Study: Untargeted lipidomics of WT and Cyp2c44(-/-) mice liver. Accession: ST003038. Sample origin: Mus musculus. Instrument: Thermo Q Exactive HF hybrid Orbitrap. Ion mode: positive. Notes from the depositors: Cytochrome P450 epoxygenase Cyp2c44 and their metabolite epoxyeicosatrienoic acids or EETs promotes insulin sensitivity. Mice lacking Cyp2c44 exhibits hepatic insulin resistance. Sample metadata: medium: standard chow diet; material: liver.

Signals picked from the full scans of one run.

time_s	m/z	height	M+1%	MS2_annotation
334	959.610	1.8e7	55
335	394.368	1.5e7	27	C25H48NO2+
337	259.206	1.1e7	21	C18H27O+
338	548.371	4.3e7	31
341	510.355	7.9e7	28
341	654.333	2.5e7	37
343	532.337	5.3e7	28
343	646.409	2.0e7	36
343	668.391	1.5e7	37
344	482.360	1.2e8	27	C24H53NO6P+
344	504.342	1.0e8	27
349	510.355	1.9e8	28
349	601.335	1.4e7	31
351	526.314	1.5e7	27
353	508.376	5.0e7	30
353	530.358	3.7e7	30
353	532.337	3.2e7	28
353	660.425	1.9e7	40
353	682.407	1.1e7	-
353	636.426	9.9e6	36
354	536.371	1.4e7	34	LPC 19:1, C27H54NO7P [M+H]+
354	461.360	1.3e7	28
354	558.354	1.2e7	33
354	456.405	1.1e7	30	C27H54NO4+
355	377.267	1.4e7	-
355	408.293	1.6e7	29	C24H42NO2S+
358	468.308	3.3e7	26	LPE 17:0, C22H46NO7P [M+H]+
359	391.203	1.0e7	24	Isodecyl diphenyl phosphate, C22H31O4P [M+H]+
360	620.410	2.7e8	39
360	642.392	6.1e7	40
365	428.373	9.5e7	29
365	650.440	3.2e7	40
366	546.352	1.9e8	31	C26H54NNaO7P+
366	686.440	3.0e7	39
366	646.426	2.8e7	40
366	300.290	2.4e7	21	Palmitoylethanolamide, C18H37NO2 [M+H]+
366	562.327	1.8e7	29
366	442.331	1.0e7	32	C28H44NO3+
367	524.370	1.1e9	30	LPC 18:0, C26H54NO7P [M+H]+
367	346.274	3.0e7	25	C22H36NO2+
367	902.541	1.2e7	51
368	269.226	1.8e8	21
368	353.341	2.9e7	23	C23H45O2+
368	349.274	2.4e7	24	C22H37O3+
368	454.389	1.7e7	28	CAR 20:1, C27H51NO4 [M+H]+
368	462.370	1.5e7	36
368	331.227	1.5e7	22	C21H31O3+
368	428.316	1.3e7	32
368	870.551	1.0e7	53
369	550.386	4.0e7	34	LPC 20:1, C28H56NO7P [M+H]+
369	450.297	1.3e7	-
370	370.368	1.0e8	26
370	572.369	1.9e7	31	C28H56NO7P [M+Na]+
372	396.383	3.9e7	29	C25H50NO2+
373	642.392	2.1e7	40
375	482.324	4.9e7	27
375	680.487	3.0e7	39
376	608.392	2.6e7	34
377	790.524	1.4e7	48
379	524.370	2.0e9	29
379	1047.735	1.7e8	59	C52H109N2O14P2+
379	706.503	9.8e6	42
380	562.326	8.9e7	29
381	546.352	6.2e8	29
381	828.540	3.0e7	45
381	816.540	2.1e7	45
381	1073.749	1.3e7	70
381	550.385	1.6e8	31
381	572.368	6.5e7	33	C28H56NO7P [M+Na]+
381	622.408	3.1e7	34	C31H61NO9P [M]+
384	505.309	1.0e7	19
386	963.642	5.1e7	54	C46H97N2O14P2+
388	678.471	4.9e7	38	C35H69NO9P+
388	774.493	3.5e7	43
388	379.282	2.1e7	22
388	786.493	1.9e7	47
388	878.541	1.9e7	49
388	482.323	9.4e8	26
388	476.292	4.7e7	29
388	504.305	3.8e7	-
388	459.265	3.7e7	29
388	664.455	3.6e7	38	C34H67NO9P+
388	870.551	1.7e7	48
388	854.556	1.5e7	53
388	608.392	1.3e7	-
388	902.541	1.2e7	-
388	650.404	1.1e7	38	C32H61NO10P+
388	496.339	1.0e7	27	LPC 16:0, C24H50NO7P [M+H]+
389	508.339	1.1e8	28
389	550.386	2.9e7	34	LPC 20:1, C28H56NO7P [M+H]+
389	580.361	2.5e7	33	C28H55NO9P+
389	726.471	2.4e7	46
389	269.226	2.0e7	22
389	694.430	1.3e7	40
389	566.345	1.2e7	30	C27H53NO9P+
389	636.425	1.1e7	36
389	788.545	1.0e7	45
389	576.402	1.0e7	33	LPC 22:2, C30H58NO7P [M+H]+
390	353.266	6.8e7	21
390	348.311	1.7e7	22
